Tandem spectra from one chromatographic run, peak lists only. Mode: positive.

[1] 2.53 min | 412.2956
strong (>30%): 376.3185 412.2917
medium (5-30%): 352.0424 217.0181 218.0204 293.0055 232.9825 59.0627
weak (<5%): 149.0238 311.0139 395.2219 310.9738 310.0280 274.9349

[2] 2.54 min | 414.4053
strong (>30%): 376.3152 354.2282 294.0098 232.9801
medium (5-30%): 378.3240 293.0055 59.0629 353.9430 311.0054 233.9850 271.1540 354.0689 379.3141 250.9961 232.9929 377.3321 365.3047 148.8873 312.9797 263.9477 251.9979 397.2910 375.1189
weak (<5%): 353.9735 354.0365 180.9787 317.3128 312.0182

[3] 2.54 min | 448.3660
strong (>30%): 448.3670 59.0621
medium (5-30%): 195.0345 196.0373 254.0939 253.0897
weak (<5%): 390.0623 313.2769 116.9682 254.0835 390.0798 253.0778 387.9857 171.1398

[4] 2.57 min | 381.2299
strong (>30%): 321.2103
medium (5-30%): 172.9451 260.9558 339.2317 218.9485 216.9223 320.9971 260.9828 218.9777 261.0300 321.0123 339.2107 321.1016 200.9692 301.0415
weak (<5%): 233.0073 190.9540 174.9374 276.9948 98.9775 238.9979 214.9459 200.9579

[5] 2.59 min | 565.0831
strong (>30%): 371.0546
medium (5-30%): 195.0352 329.0041 440.8724 268.9496 310.9974 116.9679 294.9957
weak (<5%): 547.4290 565.0816 356.8913

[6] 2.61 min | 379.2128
strong (>30%): 214.9536 258.9503
medium (5-30%): 172.9430 275.0143 232.9642 256.9609 217.0186 149.0238 319.0027 123.1178 276.9543 318.9773 274.9696 196.9433 342.2777 186.9450 184.9938 379.2129 298.9552 282.9558 256.9948 154.9327 198.9570 260.9573 257.9678 276.9380 250.9757
weak (<5%): 276.9793

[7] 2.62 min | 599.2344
strong (>30%): 557.1816
medium (5-30%): 599.2406 557.2099 226.9880 479.1339 395.2439 556.9542 434.9232 538.9210 538.9542 439.1013
weak (<5%): 119.0860 536.9842 476.9395 450.9719 433.8769 432.8846 422.8300 409.0034

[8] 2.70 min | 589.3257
strong (>30%): 589.3314
medium (5-30%): 59.0618 201.0407
weak (<5%): 59.0736

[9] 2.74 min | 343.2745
strong (>30%): 59.0631
medium (5-30%): 300.9754 343.2750 239.0021 326.3172 163.0757 282.9596 223.0334 238.9881 282.9337 282.9895 105.0348
weak (<5%): 128.9536 283.2745 262.9783 162.9885

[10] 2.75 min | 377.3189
strong (>30%): 256.9641 377.3156 274.9758
medium (5-30%): 98.9768
weak (<5%): 214.9517 317.0204 232.9656 316.9863 123.1176

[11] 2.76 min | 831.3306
strong (>30%): 195.0365
medium (5-30%): 769.2960

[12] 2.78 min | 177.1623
strong (>30%): 98.9750 119.0901
medium (5-30%): 158.9967 116.9932 159.0252 118.0910 98.9895 149.0234 140.9647 54.9889
weak (<5%): 77.0392 71.9495 76.9578

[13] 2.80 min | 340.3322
strong (>30%): 59.0635
medium (5-30%): 136.9324 178.9771 238.9986 323.2012 196.9890 158.9934 98.9764 299.0109
weak (<5%): 280.0456 219.0176 214.9568 196.9559 245.1920 219.0535

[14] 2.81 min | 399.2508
strong (>30%): 399.2467 338.9683 299.1587
medium (5-30%): 256.9649 199.0750 338.9942 233.0038 258.9521 356.9760 180.9763 59.0615 276.9590 101.0962 214.9522 274.9870 174.9389
weak (<5%): 274.9744 298.9400 234.9191 57.0748

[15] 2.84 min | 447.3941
strong (>30%): 447.3937 195.0354
medium (5-30%): 253.0896 374.3047 123.1171 324.9587 59.0630
weak (<5%): 371.0509 116.9667 308.2600 280.9581 389.0675 254.9790 149.0234 387.1244 134.9824 342.8922 389.0848 300.9776 283.0106 252.2938 236.9633 298.9915 298.9736 343.0263

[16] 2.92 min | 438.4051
strong (>30%): 239.1481 421.3539
medium (5-30%): 133.0848 89.0606 257.9664 274.9780 195.1278 59.0636 256.9599 149.0246
weak (<5%): 256.9746 421.3111 305.2851

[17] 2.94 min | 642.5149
strong (>30%): 642.5175
medium (5-30%): 448.3902 522.4010 625.4842
weak (<5%): 522.3655 221.1382 625.5148

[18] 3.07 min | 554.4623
strong (>30%): 371.1009 355.0700
medium (5-30%): 223.0632 281.0514 266.9988 554.4608 207.0320 537.1471 297.0830
weak (<5%): 285.0099 537.4368 225.0427 519.1419 299.0592 341.0159

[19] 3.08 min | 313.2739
strong (>30%): 149.0223 91.0551 225.2220 253.2150
medium (5-30%): 205.0873 217.1961 313.2756 239.0714 235.2041 296.2211 151.1465 81.0714
weak (<5%): 269.0270 59.0629 109.1036 296.1958 119.0896 135.1157 121.0295 69.0700 161.1290 165.1623 139.1137

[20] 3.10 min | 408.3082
strong (>30%): 250.1777 408.3069 221.1752 266.1717
medium (5-30%): 406.2900 362.3022 81.0195 164.1044 178.1206 206.1497 149.0233 94.0282 220.1661 391.2817 248.1628 195.1231 222.1823
weak (<5%): 150.0910 391.3419 249.1666 136.0719 192.1353 195.0312

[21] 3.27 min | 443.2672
strong (>30%): 323.2265 341.2352 309.2103 443.2726
medium (5-30%): 383.2469 327.2220 401.2579
weak (<5%): 322.1922 359.2605

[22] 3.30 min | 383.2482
strong (>30%): 323.2252 341.2385
medium (5-30%): 383.2477 359.2408

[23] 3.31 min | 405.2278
strong (>30%): 405.2293
medium (5-30%): 387.0519 195.0388 237.2325 123.1196 120.9665
weak (<5%): 116.9666 237.2542 387.2393 149.0183

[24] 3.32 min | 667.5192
strong (>30%): 667.5177 323.2255
medium (5-30%): 581.2777 563.2189 341.2345 327.2148 607.2283 607.4770 217.0155
weak (<5%): 195.0349

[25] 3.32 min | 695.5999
strong (>30%): 411.0457 217.0175
medium (5-30%): 351.3073

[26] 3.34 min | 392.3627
strong (>30%): 59.0627 271.9389
medium (5-30%): 234.2063 149.0240 150.0251 123.1179 355.7973 351.3085 279.1588 289.9482 167.0392 375.3431 204.1912 289.9568 205.2067
weak (<5%): 113.0603 133.1067 121.0366

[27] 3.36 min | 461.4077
strong (>30%): 461.4093
medium (5-30%): 388.3186 420.2146 443.1857 195.0363 123.1152 322.2896
weak (<5%): 388.3015 322.2673 95.0838 123.1277 354.9755 296.9745

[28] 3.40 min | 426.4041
strong (>30%): 59.0631 409.2827
medium (5-30%): 409.3390 391.3577 409.2947 190.1605 195.0384 325.2351 133.0896 240.1527 241.9594
weak (<5%): 199.9212 101.0587

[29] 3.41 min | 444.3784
strong (>30%): 444.3802 59.0626
medium (5-30%): 250.1744 315.1779 427.3011 175.9190
weak (<5%): 358.0206 347.1346 217.0213 384.2470

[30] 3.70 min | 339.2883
strong (>30%): 158.9964 251.2374 279.2316 98.9750 219.0189 256.9631 339.2896
medium (5-30%): 219.0517 177.0045 274.9720 174.9388 237.0286 159.0301 278.9283 195.0427 279.0788 114.9611 214.9517 180.9818 59.0623 278.9812 194.9651 177.0451 279.0180
weak (<5%): 219.0859 279.0569 172.9465 234.9541

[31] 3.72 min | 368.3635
strong (>30%): 59.0627 307.9807
medium (5-30%): 149.0225 351.2189 221.0821 333.2073 333.2843 351.2388 229.9149 333.3241
weak (<5%): 205.8723 265.9749 101.0595

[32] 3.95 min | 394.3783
strong (>30%): 59.0630
medium (5-30%): 394.3776 195.1218 377.3247 232.9844
weak (<5%): 377.2564 311.0160 133.0846

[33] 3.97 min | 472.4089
strong (>30%): 472.4088 59.0619
medium (5-30%): 329.9536 411.9595 437.3179 413.2535 367.9949 411.9936 369.9578 329.9743 266.8691
weak (<5%): 59.0728 414.2066 347.9811 195.0343 149.0186 98.9728

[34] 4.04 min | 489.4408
strong (>30%): 489.4403
medium (5-30%): 416.3516 237.0845 195.0353
weak (<5%): 295.1360 123.1177 350.3119 431.1114 343.0099 59.0633 116.9676 472.3311 81.0709

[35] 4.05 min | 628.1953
strong (>30%): 371.1009 355.0680 628.1942
medium (5-30%): 223.0636 445.1195 281.0517 341.0189 429.0894 266.9991 297.0825 593.1527 285.0102
weak (<5%): 611.1612 207.0332 359.0279 299.0620

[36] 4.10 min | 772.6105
strong (>30%): 772.6069
medium (5-30%): 184.0737 755.5865
weak (<5%): 503.3266 177.1105 133.0858 309.1853

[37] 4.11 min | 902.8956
strong (>30%): 885.3632 886.3679
medium (5-30%): 767.2881 807.3191
weak (<5%): 689.2406 649.2101

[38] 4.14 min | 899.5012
strong (>30%): 891.3583 891.3854
medium (5-30%): 890.3392

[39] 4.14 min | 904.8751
strong (>30%): 887.3693
medium (5-30%): 885.3611 769.2897 809.3221 886.3629
weak (<5%): 888.3714 904.8668

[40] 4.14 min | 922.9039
strong (>30%): 885.3662
medium (5-30%): 902.3763 767.2888 902.4201 887.3823 887.3464
weak (<5%): 690.2227 907.3655 922.9165 768.2709 907.3358

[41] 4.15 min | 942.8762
strong (>30%): 904.3369 552.4108 885.3631
medium (5-30%): 904.3723 885.3888 852.0222 59.0634

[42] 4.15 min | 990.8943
strong (>30%): 885.3629
medium (5-30%): 908.3576 902.3769 195.0342 907.3463 647.4833
weak (<5%): 947.3458 908.3001 803.7478 767.2834 908.3369 649.2065

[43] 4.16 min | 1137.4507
strong (>30%): 943.4167
medium (5-30%): 253.0886 1137.4480 195.0351 1079.3998
weak (<5%): 59.0623

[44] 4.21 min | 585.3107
strong (>30%): 195.0354
medium (5-30%): 585.3119 116.9676

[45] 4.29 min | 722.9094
strong (>30%): 274.0941 292.1012 607.5551 700.5756
medium (5-30%): 264.2693 502.4959 520.4971 121.0344 682.5643 538.5143 59.0656 520.5232 474.7644 195.0315 184.0775 179.0364 664.5529
weak (<5%): 421.3019

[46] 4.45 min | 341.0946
strong (>30%): 341.0949
medium (5-30%): 259.0619 247.0610 229.0412 165.0706 152.0564
weak (<5%): 296.9742 265.0551 228.0887 158.9932 166.0753 280.9298 91.0518 158.9052 161.8519 236.9403 136.9249

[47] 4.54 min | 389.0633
strong (>30%): 195.0354 116.9678
medium (5-30%): 371.0530 389.0630
weak (<5%): 134.9776

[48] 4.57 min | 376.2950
strong (>30%): 376.2899
medium (5-30%): 374.2671 314.9884 182.1896
weak (<5%): 341.2665 149.1325 315.9854

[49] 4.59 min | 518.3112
strong (>30%): 360.3242 518.3115
medium (5-30%): 445.3831 180.9780 444.3924 123.1169
weak (<5%): 198.9871 124.1193

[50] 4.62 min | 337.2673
strong (>30%): 279.0920 216.9505 201.0443 59.0627
medium (5-30%): 143.1173 256.9632 277.0247 321.3082 234.8935 157.0170 234.9590 274.9742 198.9556 277.1608 295.0446 217.0204
weak (<5%): 201.0577 319.1602 98.9771 128.9545 279.1238 195.0336

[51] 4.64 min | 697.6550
strong (>30%): 503.4557
medium (5-30%): 360.3230 430.3670

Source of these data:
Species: Mus musculus
Method: positive ion mode
Material: Retina
Health: control
Genotype: db/m control
Title: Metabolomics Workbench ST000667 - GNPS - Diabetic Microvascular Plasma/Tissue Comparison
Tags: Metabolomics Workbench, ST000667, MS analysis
